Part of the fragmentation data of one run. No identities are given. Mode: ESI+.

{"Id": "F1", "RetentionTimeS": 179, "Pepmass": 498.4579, "mz_values": [175.1195,197.1288,225.1235,255.1452,257.1610,258.1633,274.1862,324.1911,456.2816,496.2865], "intensity_values": [47.2,37.5,12.0,11.5,100.0,11.5,11.1,15.3,10.6,32.1]}

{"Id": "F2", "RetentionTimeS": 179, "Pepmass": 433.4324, "mz_values": [209.0931,210.0948,223.1199,240.1453,251.1139,268.1411,269.1255,286.1510,287.1557,305.1593], "intensity_values": [14.2,8.0,5.5,7.3,15.4,14.1,5.8,100.0,18.7,9.9]}

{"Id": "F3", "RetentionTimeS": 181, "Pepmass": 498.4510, "mz_values": [175.1194,197.1289,225.1219,255.1454,257.1609,258.1634,274.1861,324.1905,456.2806,496.2867], "intensity_values": [47.6,50.7,11.7,19.6,100.0,19.6,16.3,15.6,13.2,40.0]}

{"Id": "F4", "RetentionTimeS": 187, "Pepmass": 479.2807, "mz_values": [183.1494,211.1441,212.1451,249.1596,253.1287,269.1132,270.1143,277.1548,374.2054,477.2434], "intensity_values": [100.0,75.0,11.4,18.1,15.1,34.3,10.0,13.8,13.3,8.6]}

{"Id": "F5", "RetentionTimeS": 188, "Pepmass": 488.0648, "mz_values": [197.1287,244.1303,254.1616,268.1649,366.2195,367.2080,423.7499,424.2528,465.2670,479.2673], "intensity_values": [43.0,48.2,36.9,48.2,36.7,57.6,100.0,62.9,44.7,37.7]}

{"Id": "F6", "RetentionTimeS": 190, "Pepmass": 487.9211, "mz_values": [197.1299,237.1355,244.1290,366.7178,367.2076,423.7504,424.2531,465.2670,479.2649,479.7668], "intensity_values": [63.2,39.3,53.5,31.3,67.4,100.0,49.8,44.2,42.9,40.6]}

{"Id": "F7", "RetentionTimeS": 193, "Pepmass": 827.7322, "mz_values": [195.0759,245.1282,294.1423,391.1959,392.2009,420.1855,421.1922,437.2136,535.2668,580.2773], "intensity_values": [58.1,28.6,49.3,100.0,33.4,64.7,28.3,42.5,25.5,23.7]}

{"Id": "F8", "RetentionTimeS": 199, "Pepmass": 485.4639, "mz_values": [197.1289,198.1316,225.1228,226.1242,243.1340,244.1369,245.1395,323.1401,341.1799], "intensity_values": [40.5,7.0,7.8,2.4,100.0,16.0,2.2,2.1,2.4]}

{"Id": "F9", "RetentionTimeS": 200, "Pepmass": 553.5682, "mz_values": [197.1293,244.1294,245.1322,249.1605,270.1445,277.1550,278.1577,310.2135,331.1607,454.2664], "intensity_values": [13.9,100.0,7.2,7.3,10.2,47.5,11.5,5.4,4.7,6.6]}

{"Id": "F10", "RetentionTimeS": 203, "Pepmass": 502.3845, "mz_values": [225.0954,226.1548,227.1384,231.1134,240.1370,244.1329,244.1656,245.0938,245.1687,263.1398], "intensity_values": [7.5,13.6,9.2,23.8,8.9,7.3,100.0,7.0,16.1,14.9]}

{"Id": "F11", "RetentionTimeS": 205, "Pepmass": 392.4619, "mz_values": [182.0825,183.1497,184.1530,185.1283,211.1447,212.1470,295.1663,296.1691,297.1700,360.2129], "intensity_values": [10.4,100.0,11.5,3.0,29.9,3.5,23.4,5.1,3.0,3.0]}

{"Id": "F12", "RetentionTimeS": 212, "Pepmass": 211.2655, "mz_values": [153.0663,154.0749,155.0753,155.1555,156.1592,166.1191,183.1502,184.1531,194.1185,209.1285], "intensity_values": [8.0,70.8,13.3,16.6,8.5,8.4,100.0,11.1,18.8,10.1]}

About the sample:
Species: Sorangium cellulosum
MS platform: maXis 4G
Sample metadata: extract: culture extract; strain: So ceGT47; medium: H medium; method: auto-MS2
Project: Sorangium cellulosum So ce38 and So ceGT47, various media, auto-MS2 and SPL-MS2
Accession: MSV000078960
